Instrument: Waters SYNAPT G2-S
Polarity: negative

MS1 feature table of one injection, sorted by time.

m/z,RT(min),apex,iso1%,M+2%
823.439,11.06,1.7e3,65,-
806.496,11.06,1.7e3,-,-
467.300,11.06,1.5e3,-,-
800.546,11.06,1.4e3,-,-
355.322,11.06,1.3e3,-,-
818.569,11.06,1.3e3,-,-
809.552,11.06,1.1e3,-,-
849.539,11.06,1.0e3,-,-
857.673,11.06,9.8e2,-,-
869.427,11.06,9.8e2,-,-
695.466,11.06,9.4e2,-,-
297.243,11.06,8.0e2,-,-
912.486,11.06,7.5e2,-,-
744.408,11.06,7.4e2,-,-
636.351,11.06,7.2e2,-,-
873.566,11.06,6.7e2,-,-
858.472,11.06,6.3e2,-,-
781.501,11.06,5.9e2,-,-
840.535,11.06,4.8e2,-,-
703.547,11.06,4.2e2,-,-
751.541,11.08,3.4e3,-,-
864.445,11.08,3.2e3,-,-
863.435,11.08,3.0e3,-,-
807.510,11.08,2.9e3,-,-
787.538,11.08,2.6e3,-,-
694.474,11.08,2.1e3,-,-
912.564,11.08,2.0e3,-,-
337.311,11.08,1.9e3,28,-
798.536,11.08,1.5e3,-,-
799.550,11.08,1.3e3,-,-
932.523,11.08,1.3e3,-,-
816.553,11.08,1.2e3,-,-
743.485,11.08,1.1e3,-,-
871.573,11.08,1.1e3,-,-
759.549,11.08,9.9e2,-,-
853.484,11.08,9.6e2,-,-
715.574,11.08,9.5e2,-,-
899.522,11.08,8.9e2,70,-
894.500,11.08,8.2e2,-,-
888.486,11.08,8.1e2,-,-
804.517,11.08,7.4e2,-,-
814.520,11.08,6.3e2,-,-
746.423,11.08,6.3e2,-,-
831.658,11.08,6.2e2,-,-
901.583,11.08,6.2e2,-,-
904.558,11.08,5.8e2,-,-
849.437,11.08,5.4e2,-,-
794.532,11.10,8.5e2,-,-
506.350,11.10,7.9e2,-,-
787.509,11.10,6.5e2,-,-
780.520,11.10,5.3e2,-,-
779.485,11.10,4.9e2,-,-
922.582,11.10,4.1e2,-,-
548.296,11.11,4.0e3,25,-
578.239,11.11,2.6e3,-,-
870.440,11.11,7.9e2,-,-
893.572,11.11,7.8e2,-,-
876.533,11.11,6.4e2,-,-
267.115,11.13,3.2e3,-,-
879.575,11.13,6.4e2,-,-
311.296,11.15,2.4e3,25,-
844.487,11.15,2.4e3,-,-
806.580,11.15,1.0e3,-,-
904.585,11.15,8.9e2,-,-
907.534,11.15,8.3e2,-,-
889.437,11.15,7.2e2,-,-
892.650,11.15,5.9e2,-,-
702.513,11.15,5.3e2,-,-
848.530,11.17,1.5e3,-,-
846.539,11.17,1.2e3,-,-
868.464,11.17,1.1e3,-,-
880.494,11.17,8.1e2,-,-
795.571,11.19,2.4e3,40,-
840.466,11.19,2.3e3,-,-
876.572,11.19,1.6e3,-,-
878.586,11.19,1.6e3,38,-
823.527,11.19,1.2e3,-,-
772.580,11.19,1.1e3,-,-
805.506,11.19,1.1e3,-,-
832.532,11.19,7.8e2,-,-
780.571,11.19,7.6e2,-,-
874.540,11.19,7.1e2,-,-
892.570,11.19,7.0e2,-,-
845.561,11.19,6.8e2,-,-
792.493,11.19,6.2e2,-,-
894.548,11.19,5.8e2,-,-
898.578,11.21,2.5e3,55,31
640.292,11.21,1.8e3,-,-
832.506,11.21,1.4e3,-,-
847.554,11.21,1.4e3,-,-
690.397,11.21,1.0e3,-,-
811.528,11.21,9.6e2,-,-
826.486,11.21,9.0e2,-,-
758.499,11.21,8.6e2,-,-
890.637,11.21,8.4e2,-,-
783.513,11.23,1.6e3,-,-
852.481,11.23,1.3e3,-,-
846.504,11.23,1.0e3,-,-
845.478,11.23,9.3e2,-,-
712.493,11.23,8.5e2,-,-
870.544,11.25,3.8e3,-,-
746.566,11.25,3.6e3,-,-
808.513,11.25,3.4e3,46,-
786.527,11.25,3.3e3,-,-
838.432,11.25,3.3e3,-,-
812.543,11.25,3.3e3,45,-
797.529,11.25,2.8e3,-,-
505.336,11.25,2.6e3,-,-
531.293,11.25,2.6e3,32,-
451.319,11.25,2.2e3,-,-
896.565,11.25,2.2e3,49,-
735.515,11.25,2.1e3,-,-
437.267,11.25,1.9e3,-,-
719.537,11.25,1.9e3,-,-
844.504,11.25,1.7e3,-,-
784.515,11.25,1.6e3,60,-
845.584,11.25,1.5e3,-,-
841.456,11.25,1.5e3,-,-
872.564,11.25,1.4e3,78,-
719.482,11.25,1.3e3,-,-
814.553,11.25,1.3e3,-,-
828.500,11.25,1.2e3,-,-
620.356,11.25,1.1e3,-,-
882.585,11.25,1.1e3,64,-
752.524,11.25,1.1e3,-,-
825.558,11.25,1.0e3,-,-
776.516,11.25,1.0e3,-,-
777.523,11.25,9.7e2,-,-
799.588,11.25,9.3e2,-,-
816.552,11.25,8.9e2,-,-
880.509,11.25,8.8e2,-,-
798.599,11.25,8.7e2,-,-
731.485,11.25,8.6e2,57,-
988.960,11.25,8.3e2,-,-
551.346,11.25,8.1e2,-,-
419.256,11.25,7.9e2,-,-
894.578,11.25,7.8e2,-,-
803.517,11.25,7.2e2,-,-
812.507,11.25,6.6e2,-,-
679.455,11.25,6.4e2,-,-
634.335,11.25,6.2e2,-,-
674.369,11.25,4.8e2,-,-
718.508,11.25,4.5e2,-,-
674.401,11.25,4.3e2,-,-
708.487,11.26,4.0e3,44,-
479.320,11.26,3.2e3,-,-
707.486,11.26,2.7e3,-,-
874.578,11.26,2.6e3,67,-
810.529,11.26,2.5e3,-,-
718.537,11.26,2.5e3,-,-
705.506,11.26,2.5e3,43,-
634.372,11.26,2.4e3,34,-
661.438,11.26,2.4e3,53,-
782.497,11.26,2.4e3,63,-
845.517,11.26,2.0e3,-,-
779.575,11.26,1.7e3,-,-
849.560,11.26,1.7e3,-,-
818.562,11.26,1.7e3,66,-
801.559,11.26,1.6e3,-,-
805.587,11.26,1.5e3,41,-
890.571,11.26,1.4e3,-,-
637.329,11.26,1.4e3,-,-
702.542,11.26,1.3e3,48,-
783.521,11.26,1.3e3,-,-
459.268,11.26,1.2e3,-,-
778.512,11.26,1.2e3,-,-
758.533,11.26,1.2e3,-,-
828.490,11.26,1.1e3,-,-
691.490,11.26,1.1e3,-,-
688.382,11.26,1.1e3,-,-
799.543,11.26,1.1e3,-,-
719.522,11.26,1.0e3,-,-
852.505,11.26,1.0e3,-,-
865.571,11.26,9.9e2,-,-
853.501,11.26,9.8e2,-,-
816.536,11.26,9.4e2,-,-
824.469,11.26,9.4e2,-,-
717.530,11.26,9.3e2,-,-
806.572,11.26,9.2e2,-,-
815.574,11.26,9.0e2,-,-
784.546,11.26,8.3e2,-,-
816.579,11.26,8.3e2,-,-
802.486,11.26,7.4e2,-,-
754.503,11.26,7.4e2,-,-
744.488,11.26,7.2e2,-,-
827.482,11.26,7.1e2,-,-
810.492,11.26,6.7e2,-,-
780.519,11.26,6.6e2,-,-
757.536,11.26,6.6e2,-,-
697.480,11.26,6.4e2,-,-
786.493,11.26,6.0e2,-,-
468.303,11.26,5.2e2,-,-
659.512,11.26,4.8e2,-,-
468.320,11.26,4.7e2,-,-
724.515,11.28,2.4e3,-,-
809.545,11.28,1.1e3,-,-
876.563,11.28,1.1e3,46,-
854.514,11.28,1.1e3,-,-
904.515,11.28,6.2e2,-,-
467.306,11.30,2.4e3,-,-
831.512,11.30,1.1e3,-,-
725.509,11.30,8.4e2,-,-
799.600,11.30,7.3e2,-,-
965.426,11.31,3.3e3,64,27
829.582,11.31,1.4e3,-,-
862.508,11.31,1.0e3,44,-
464.291,11.33,2.4e3,-,-
873.532,11.33,8.0e2,-,-
876.588,11.33,7.8e2,-,-
307.195,11.33,7.2e2,-,-
856.537,11.33,4.2e2,-,-
824.544,11.35,2.1e3,52,-
844.458,11.35,9.8e2,-,-
892.483,11.35,5.2e2,-,-
555.384,11.38,3.9e3,29,-
844.520,11.38,3.1e3,54,-
717.507,11.38,2.2e3,-,-
808.549,11.38,2.0e3,-,-
297.243,11.38,1.9e3,-,-
734.503,11.38,1.7e3,-,-
446.330,11.38,1.6e3,30,-
778.528,11.38,1.2e3,-,-
830.523,11.38,1.1e3,-,-
588.466,11.38,9.7e2,-,-
805.517,11.38,8.2e2,-,-
928.591,11.38,7.9e2,-,-
805.546,11.38,7.1e2,-,-
781.503,11.38,6.9e2,-,-
729.507,11.38,6.7e2,-,-
819.580,11.38,6.6e2,-,-
472.346,11.38,5.9e2,-,-
810.563,11.38,5.7e2,-,-
452.322,11.38,5.6e2,-,-
505.343,11.38,5.5e2,-,-
321.210,11.38,4.7e2,-,-
422.229,11.38,4.7e2,-,-
860.436,11.38,4.6e2,-,-
493.337,11.38,4.5e2,-,-
759.514,11.39,2.8e3,-,-
807.513,11.39,2.2e3,-,-
682.635,11.39,2.2e3,-,-
671.465,11.39,2.0e3,35,-
753.561,11.39,1.9e3,-,-
570.510,11.39,1.8e3,37,-
733.501,11.39,1.7e3,-,-
695.469,11.39,1.3e3,-,-
700.526,11.39,1.3e3,-,-
899.582,11.39,1.2e3,65,-
759.554,11.39,1.0e3,-,-
423.287,11.39,8.3e2,-,-
870.582,11.39,8.0e2,-,-
894.550,11.39,7.5e2,78,-
840.554,11.39,6.6e2,-,-
761.492,11.39,6.5e2,-,-
820.579,11.39,6.2e2,-,-
757.498,11.39,6.1e2,-,-
689.385,11.39,5.8e2,-,-
843.559,11.39,4.8e2,-,-
564.331,11.41,8.9e2,-,-
814.529,11.41,7.0e2,-,-
908.568,11.41,4.7e2,-,-
902.567,11.41,4.4e2,-,-
665.440,11.41,4.3e2,-,-
785.548,11.41,4.2e2,-,-
564.239,11.43,1.1e3,-,-
847.527,11.43,5.8e2,-,-
840.463,11.45,1.0e3,-,-
846.442,11.45,9.2e2,-,-
806.585,11.46,6.1e2,-,-
884.490,11.46,4.4e2,-,-
660.388,11.48,1.1e3,-,-
871.529,11.50,1.7e3,-,-
699.496,11.50,1.7e3,37,-
525.282,11.50,1.6e3,-,-
760.489,11.50,1.4e3,-,-
845.501,11.50,1.4e3,78,-
876.576,11.50,1.1e3,59,-
794.534,11.50,9.9e2,-,-
754.539,11.50,8.7e2,-,-
476.278,11.50,8.4e2,-,-
846.547,11.50,8.3e2,-,-
866.558,11.50,7.8e2,46,-
662.402,11.50,7.6e2,-,-
894.552,11.50,7.3e2,-,-
673.480,11.50,6.8e2,-,-
544.449,11.50,6.6e2,-,-
883.584,11.50,6.0e2,-,-
840.572,11.50,5.3e2,-,-
803.518,11.50,5.3e2,-,-
779.526,11.50,4.5e2,-,-
720.495,11.51,4.0e3,-,-
538.520,11.51,3.9e3,36,-
574.496,11.51,2.8e3,40,37
370.278,11.51,2.5e3,-,-
803.540,11.51,2.3e3,-,-
787.544,11.51,2.0e3,-,-
817.558,11.51,2.0e3,-,-
844.567,11.51,1.9e3,-,-
760.522,11.51,1.9e3,-,-
726.543,11.51,1.8e3,47,-
728.522,11.51,1.8e3,42,-
528.308,11.51,1.7e3,-,-
526.292,11.51,1.7e3,-,-
554.478,11.51,1.6e3,-,-
698.511,11.51,1.6e3,42,-
536.371,11.51,1.5e3,35,-
478.294,11.51,1.4e3,-,-
830.515,11.51,1.4e3,-,-
728.559,11.51,1.3e3,-,-
841.502,11.51,1.3e3,-,-
760.497,11.51,1.3e3,-,-
801.564,11.51,1.3e3,-,-
632.355,11.51,1.2e3,-,-
871.554,11.51,1.2e3,-,-
730.538,11.51,1.1e3,-,-
702.542,11.51,1.1e3,-,-
783.523,11.51,1.0e3,-,-
811.537,11.51,1.0e3,-,-
786.637,11.51,9.8e2,-,-
756.521,11.51,9.7e2,-,-
754.569,11.51,9.2e2,-,-
860.564,11.51,9.2e2,-,-
508.472,11.51,9.0e2,-,-
728.641,11.51,8.7e2,-,-
479.350,11.51,8.5e2,-,-
718.609,11.51,8.4e2,-,-
832.531,11.51,8.4e2,-,-
494.326,11.51,8.2e2,-,-
734.540,11.51,7.8e2,-,-
842.551,11.51,7.8e2,-,-
895.550,11.51,7.6e2,-,-
846.589,11.51,7.4e2,-,-
846.667,11.51,6.6e2,-,-
557.307,11.51,6.4e2,-,-
800.660,11.51,6.2e2,-,-
729.536,11.51,6.1e2,-,-
873.547,11.51,5.5e2,-,-
663.447,11.51,4.7e2,-,-
920.563,11.51,4.6e2,-,-
873.564,11.51,4.6e2,-,-
874.498,11.51,4.5e2,-,-
870.588,11.51,4.3e2,-,-
603.314,11.53,1.7e3,-,-
702.398,11.53,1.1e3,-,-
719.539,11.53,1.0e3,-,-
701.506,11.53,8.2e2,59,-
777.516,11.53,6.9e2,-,-
892.566,11.53,6.4e2,-,-
853.491,11.53,6.2e2,-,-
897.569,11.53,6.0e2,-,-
785.520,11.53,5.3e2,-,-
758.506,11.53,4.5e2,-,-
452.279,11.53,4.1e2,-,-
605.293,11.56,2.6e3,-,-
868.471,11.56,8.7e2,-,-
819.566,11.56,6.0e2,-,-
799.599,11.56,5.8e2,-,-
736.509,11.56,4.9e2,-,-
842.558,11.56,4.6e2,-,-
578.347,11.58,1.3e3,-,-
789.566,11.58,1.0e3,-,-
464.293,11.58,9.6e2,-,-
889.456,11.58,6.0e2,-,-
876.565,11.58,5.3e2,-,-
840.469,11.58,5.1e2,-,-
861.563,11.58,4.7e2,-,-
838.527,11.58,4.0e2,-,-
837.548,11.59,7.0e2,-,-
807.502,11.59,6.8e2,-,-
717.515,11.59,6.6e2,-,-
875.481,11.59,4.5e2,-,-
805.509,11.59,4.1e2,-,-
737.533,11.59,4.0e2,-,-
566.254,11.61,1.4e3,33,-
831.598,11.61,7.7e2,-,-
863.556,11.61,5.4e2,-,-
467.298,11.61,4.5e2,-,-
580.494,11.63,8.2e2,-,-
528.313,11.63,7.5e2,-,-
844.505,11.65,9.2e2,-,-
716.530,11.65,6.1e2,-,-
878.572,11.65,4.9e2,-,-
789.549,11.66,1.5e3,-,-
876.579,11.66,8.7e2,-,-
570.467,11.66,7.0e2,-,-
865.448,11.66,4.4e2,-,-
875.572,11.66,4.3e2,-,-
734.511,11.66,4.1e2,-,-
855.511,11.68,5.9e2,-,-
804.551,11.68,5.4e2,-,-
819.580,11.68,4.9e2,-,-
717.505,11.68,4.1e2,-,-
267.233,11.70,2.7e3,-,-
838.566,11.70,1.1e3,-,-
753.566,11.70,5.6e2,-,-
889.554,11.74,6.0e2,-,-
535.400,11.76,1.8e3,33,-
827.564,11.76,7.1e2,-,-
888.554,11.76,5.6e2,-,-
372.258,11.76,5.6e2,-,-
